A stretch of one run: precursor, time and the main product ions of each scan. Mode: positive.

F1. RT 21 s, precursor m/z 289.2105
Major: [88.1089]
Minor: [102.1239, 158.9447, 228.9762, 229.1108, 244.1413, 244.1768, 244.9789, 254.2089, 271.1112, 272.1066]

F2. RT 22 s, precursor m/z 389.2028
Major: [104.9920, 186.9957, 262.9817, 268.9983, 307.1154, 344.9845]
Minor: [88.1122, 88.9803, 152.0719, 164.9223, 171.0249, 180.9801, 225.0159, 225.0523, 225.0828, 225.1053, 246.9510, 246.9976, 248.0051, 253.0247, 263.0227, 306.1686, 306.1841, 306.9709, 307.0163, 307.0680, 307.1638, 328.9719, 329.0114, 329.0464, 329.0971, 329.1687, 332.1975, 345.0232, 345.9928, 372.2293]

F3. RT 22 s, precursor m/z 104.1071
Major: [60.0806, 104.1043]
Minor: [56.0521, 58.0652, 59.0724]

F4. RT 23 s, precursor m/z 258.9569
Major: [258.9532]
Minor: [64.9798, 242.1212]

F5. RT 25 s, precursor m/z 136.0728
Major: [136.0747]
Minor: [109.0104]

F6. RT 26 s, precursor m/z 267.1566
Major: [267.1574]
Minor: [93.0712, 98.9902, 116.0783, 121.0614, 121.0700]

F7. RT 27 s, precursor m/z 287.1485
Major: [287.1489]
Minor: [59.0612, 77.0412, 88.1098, 88.1161, 100.0808, 128.9534, 135.0818, 192.9804, 197.1119, 200.1474, 203.1422, 224.9231, 227.1384, 228.8994, 242.1419, 245.1479, 252.9536, 270.1317, 270.9596]

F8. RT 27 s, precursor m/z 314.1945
Major: [88.1156, 91.0537, 92.0600, 127.0536, 149.0235, 150.0278, 201.1270, 237.1624, 253.9063, 265.0104, 279.1654, 279.2030, 281.0604]
Minor: [65.0381, 84.0799, 95.0898, 137.0658, 183.0999, 195.0988, 206.0802, 257.1348, 297.1638]

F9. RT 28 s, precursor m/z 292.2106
Major: [292.2109]
Minor: [58.0736, 67.0551, 95.0846, 107.0515, 171.9917, 215.1292, 215.1433, 247.1499, 247.1748]

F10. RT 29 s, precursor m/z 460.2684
Major: [460.2714]
Minor: [74.0689, 74.0984, 119.0861, 121.0648, 135.0792, 267.1189, 281.1351, 387.1686, 387.1899, 415.1885, 415.2153]

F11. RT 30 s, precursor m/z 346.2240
Major: [346.2249]
Minor: [55.0216, 58.0677, 83.0887, 98.9842, 100.0799, 100.1103, 113.0597, 118.0711, 118.0852, 174.9874, 176.9931, 241.9813, 251.0025, 252.9998, 329.0052, 329.0817]

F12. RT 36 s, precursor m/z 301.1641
Major: [113.0609, 180.9780]
Minor: [55.0245, 88.1162, 171.0980, 188.9919, 217.1474, 218.0958, 240.9816, 241.0302, 241.0417, 284.1796]

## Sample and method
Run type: standard
Material: lipid standards
Method: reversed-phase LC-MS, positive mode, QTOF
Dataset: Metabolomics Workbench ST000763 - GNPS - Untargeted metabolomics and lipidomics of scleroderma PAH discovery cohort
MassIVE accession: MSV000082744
